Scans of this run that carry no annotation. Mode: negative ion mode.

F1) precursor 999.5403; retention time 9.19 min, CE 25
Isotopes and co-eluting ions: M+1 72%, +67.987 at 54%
863.5644	100
863.4054	6
581.3104	11
501.1168	4
444.0093	3
419.2560	11
315.0463	4
283.2641	19
281.2488	14
241.0117	20
223.0008	4
152.9950	8
95.9536	5

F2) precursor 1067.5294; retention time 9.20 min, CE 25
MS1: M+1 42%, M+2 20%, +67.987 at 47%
863.5674	100
419.8658	7
419.2581	10
398.9662	20
330.9807	25
310.9554	8
281.2490	15
205.9951	7
103.1329	8
96.9893	7
95.9536	8

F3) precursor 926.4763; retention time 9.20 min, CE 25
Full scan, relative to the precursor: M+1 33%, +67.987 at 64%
790.4907	10
732.1669	7
722.5144	80
475.4426	5
436.2838	18
303.2330	100
158.8962	5
119.8461	6
112.9847	37

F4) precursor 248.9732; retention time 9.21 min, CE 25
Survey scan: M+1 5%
248.9732	100
112.9842	1

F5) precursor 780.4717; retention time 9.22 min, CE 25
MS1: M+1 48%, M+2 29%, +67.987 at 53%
780.4654	24
722.5120	21
555.4409	5
436.2798	9
391.7133	6
303.2333	100
197.8086	6
78.9260	5

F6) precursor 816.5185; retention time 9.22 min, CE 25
756.5558	41
748.5302	60
462.2941	5
436.2823	20
418.2733	4
355.2645	4
329.2488	100
327.2346	5
303.2330	34
293.2487	6
285.2576	14
283.2429	5
281.2760	2
281.2488	74
279.2332	24
269.2479	10
267.2330	53
255.2322	6
253.2177	8
206.2452	4
196.0384	4
168.0422	4

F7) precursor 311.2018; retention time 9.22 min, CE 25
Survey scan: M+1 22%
311.1990	100
197.8703	5
174.9556	18
158.0789	5
149.0964	11

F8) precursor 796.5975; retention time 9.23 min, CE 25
736.5798	32
728.5185	9
287.2858	100
281.2481	9
267.2325	9
241.2172	23
238.8049	5
224.7940	5

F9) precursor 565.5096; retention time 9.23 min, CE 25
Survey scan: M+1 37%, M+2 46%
514.7419	55
270.2234	60
186.7668	54
146.5402	72
104.0583	62
97.4769	100
89.2463	76
89.2233	59

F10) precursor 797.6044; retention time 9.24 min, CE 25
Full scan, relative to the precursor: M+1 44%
737.5833	36
466.2944	6
288.2927	100
287.2869	2
241.2171	35
224.0692	2
168.0427	2
81.9553	2

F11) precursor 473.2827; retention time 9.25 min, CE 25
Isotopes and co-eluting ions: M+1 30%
473.2823	100
457.3899	3
225.2851	3
199.8567	3

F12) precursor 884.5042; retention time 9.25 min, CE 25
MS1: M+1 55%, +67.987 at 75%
748.5280	100
748.4030	8
634.1377	4
544.0123	4
467.7892	4
436.2837	14
418.2731	8
329.2484	98
303.2334	33
285.2599	5
116.0336	4
112.9842	29
98.1298	4

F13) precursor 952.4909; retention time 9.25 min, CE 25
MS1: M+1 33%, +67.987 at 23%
748.5311	100
329.2470	89
312.6765	13
303.2326	40
211.0579	11
168.8146	12
112.9843	59
90.0283	12

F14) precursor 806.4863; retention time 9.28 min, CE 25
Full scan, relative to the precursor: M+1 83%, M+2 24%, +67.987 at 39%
806.4811	46
785.6677	15
748.5258	58
659.9664	12
559.9619	11
436.2808	20
434.2689	12
329.2492	100
310.2034	10
310.1677	12
303.2333	90
285.2583	15
281.2505	11

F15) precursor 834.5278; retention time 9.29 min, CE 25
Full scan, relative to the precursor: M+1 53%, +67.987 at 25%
766.5361	45
580.8232	15
529.1951	11
330.2521	15
329.2491	15
305.2487	100
303.2310	17
283.2638	14
281.2487	50
261.0158	12
253.2157	14
212.9072	11
152.9941	16
125.0120	11
78.0043	12

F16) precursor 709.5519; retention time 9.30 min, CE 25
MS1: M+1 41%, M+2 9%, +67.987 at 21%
709.5466	15
438.2644	6
369.1115	2
288.2927	100
288.2596	3
241.2175	30

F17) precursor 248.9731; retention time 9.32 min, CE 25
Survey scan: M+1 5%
248.9732	100
112.9843	1

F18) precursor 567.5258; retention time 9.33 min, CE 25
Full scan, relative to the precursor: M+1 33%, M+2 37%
434.4908	100
419.0172	100
295.8891	91
186.0182	93
110.9969	83

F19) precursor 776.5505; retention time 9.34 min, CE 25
776.5516	6
716.5815	100
715.5703	6
700.2865	2
670.2503	3
643.8176	2
630.6704	2
580.8691	6
580.7824	5
568.2620	2
444.7204	2
386.8768	2
331.2534	5
330.2510	10
329.2485	7
281.2497	3
255.2322	6
253.2159	13
231.8421	3
199.1532	2
168.0426	17
78.9573	5

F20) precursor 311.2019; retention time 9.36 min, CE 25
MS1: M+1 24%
311.1988	100
286.2586	6
209.1812	7
174.9553	36
164.1843	6
149.0963	22
125.0834	6

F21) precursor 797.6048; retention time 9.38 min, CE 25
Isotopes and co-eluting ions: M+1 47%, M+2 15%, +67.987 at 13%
745.5495	2
737.5838	35
656.8243	1
466.2918	5
288.2927	100
287.2854	2
281.2503	2
241.2171	36
241.1924	2
168.0428	3
81.9552	2

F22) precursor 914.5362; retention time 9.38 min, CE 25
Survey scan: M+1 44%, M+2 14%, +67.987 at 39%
725.6885	2
541.7552	2
436.2140	2
348.8710	2
227.1421	2
180.9726	5
112.9844	100

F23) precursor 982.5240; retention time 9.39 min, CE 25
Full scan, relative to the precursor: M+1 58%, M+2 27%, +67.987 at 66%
807.4694	4
693.1489	4
541.4222	4
467.1480	4
394.3157	3
248.9590	4
215.0085	4
150.1176	4
112.9843	100
102.9549	5
101.9025	3
97.8813	3

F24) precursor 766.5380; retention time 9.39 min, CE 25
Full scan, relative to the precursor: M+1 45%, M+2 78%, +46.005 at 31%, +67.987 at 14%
718.5411	32
305.2494	5
283.2600	5
255.2329	100
227.2032	5
192.1105	4

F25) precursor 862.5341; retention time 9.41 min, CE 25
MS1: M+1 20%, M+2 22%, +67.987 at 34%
850.8186	7
788.2570	5
470.4478	5
401.0485	5
376.6810	5
102.9555	100

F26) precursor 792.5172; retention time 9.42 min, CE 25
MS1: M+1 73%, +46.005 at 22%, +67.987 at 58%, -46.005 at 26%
748.6596	6
741.9953	5
724.5267	46
658.9210	6
551.3759	5
497.5318	6
466.0392	5
438.2983	14
331.2634	7
303.2328	100
281.2478	11
270.9227	5
261.8423	5
210.7532	6
194.9074	4
80.8915	6

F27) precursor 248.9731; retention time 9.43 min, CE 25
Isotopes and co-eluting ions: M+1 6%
249.0267	1
249.0158	1
248.9731	100
248.9314	1
248.9194	1

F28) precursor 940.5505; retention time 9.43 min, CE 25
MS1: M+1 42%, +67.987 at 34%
872.4951	2
687.1194	1
180.9728	6
112.9844	100

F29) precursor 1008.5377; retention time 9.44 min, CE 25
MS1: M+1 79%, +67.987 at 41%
980.3912	3
948.4843	4
791.5126	3
522.2350	3
445.3437	3
433.2078	3
346.8205	3
248.9609	3
180.9725	10
178.9887	2
112.9843	100
100.0482	2

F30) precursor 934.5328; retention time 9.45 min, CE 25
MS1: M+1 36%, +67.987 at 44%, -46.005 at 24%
894.9255	5
814.3210	4
580.8875	10
580.8015	9
490.1943	4
469.5506	4
296.3386	4
215.1145	4
197.2015	4
174.9552	100
146.9602	30
140.0650	4

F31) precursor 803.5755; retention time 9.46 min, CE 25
281.2479	100
222.9457	32
202.8077	32
191.9871	40

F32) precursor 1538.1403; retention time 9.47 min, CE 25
1131.4482	17
1127.1570	21
898.5256	17
744.5544	59
718.5370	64
479.0328	16
281.2484	72
255.2328	100
254.8312	16
97.4802	67
83.0336	13
78.0097	13

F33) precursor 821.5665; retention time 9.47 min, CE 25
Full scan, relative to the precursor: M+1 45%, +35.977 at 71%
771.5716	67
380.4202	36
282.2526	83
281.2485	100

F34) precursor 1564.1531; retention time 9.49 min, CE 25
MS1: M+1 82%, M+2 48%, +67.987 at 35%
866.4460	1
804.5804	4
744.6602	2
744.5554	87
630.8817	1
506.3323	2
480.3109	6
462.3042	2
283.2642	2
281.2486	100
271.4543	1
255.2599	2
255.2328	45
253.2171	1
178.6074	1
173.6538	1
168.0419	2
152.4367	1
97.4788	2
82.7300	5

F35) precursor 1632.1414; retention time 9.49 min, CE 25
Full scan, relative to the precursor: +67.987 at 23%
1219.2412	3
1054.6448	3
1050.9763	3
744.5530	7
283.4767	3
281.2482	11
255.2328	5
220.3485	3
174.8428	3
162.7117	3
139.7445	3
112.9844	100
110.0720	3
97.4820	5
97.4753	8
96.9190	3
95.9235	2

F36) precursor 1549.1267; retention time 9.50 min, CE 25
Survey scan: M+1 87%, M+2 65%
1206.3054	16
1169.0985	15
789.5438	49
788.5430	41
702.5172	50
701.5135	82
580.4544	13
504.0707	14
437.2663	32
420.2575	30
419.2566	71
417.2406	22
325.5740	14
325.1242	14
318.6097	14
313.2150	13
310.1147	12
284.2674	13
283.2636	100
282.2535	14
281.2488	36
211.6006	15
152.9953	54
97.4758	46
78.9569	35

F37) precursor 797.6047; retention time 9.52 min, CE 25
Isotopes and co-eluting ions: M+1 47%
745.5585	8
737.5830	36
466.2932	8
288.2926	100
282.2517	7
281.2484	13
256.2367	4
255.2341	3
250.7221	2
241.2171	31
224.0686	3
87.1231	2
81.9552	2

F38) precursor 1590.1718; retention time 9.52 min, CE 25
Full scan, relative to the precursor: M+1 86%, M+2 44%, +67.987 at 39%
916.1567	3
770.5712	33
744.5538	29
667.0012	3
459.8693	3
281.2487	100
281.2238	2
255.2325	17
233.4338	2
168.0434	2
123.1455	2
88.9022	3
84.2248	2
80.8375	2
75.7108	2

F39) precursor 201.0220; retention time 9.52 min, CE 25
183.1028	70
158.8923	19
157.0863	25
143.1077	33
139.1117	100
114.1018	18
97.0279	45
82.0904	17
75.0069	33

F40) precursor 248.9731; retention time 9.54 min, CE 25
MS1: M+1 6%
249.0268	1
248.9732	100
248.9195	1

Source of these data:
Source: Homo sapiens
Acquired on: Thermo Q Exactive Orbitrap
Run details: blank or medium control
Study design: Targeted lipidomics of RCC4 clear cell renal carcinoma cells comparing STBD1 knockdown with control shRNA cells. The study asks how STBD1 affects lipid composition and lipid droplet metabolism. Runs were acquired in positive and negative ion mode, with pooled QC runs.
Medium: DMEM with 10% fetal bovine serum
Material: renal cancer cells
Extract: methanol-chloroform lipid extraction
Genotype: control shRNA (shNC)
Method: negative ion mode
Strain: RCC4
Dataset: Targeted Lipidomic Profiling of STBD1 Knockdown in Clear Cell Renal Carcinoma Cells
Accession: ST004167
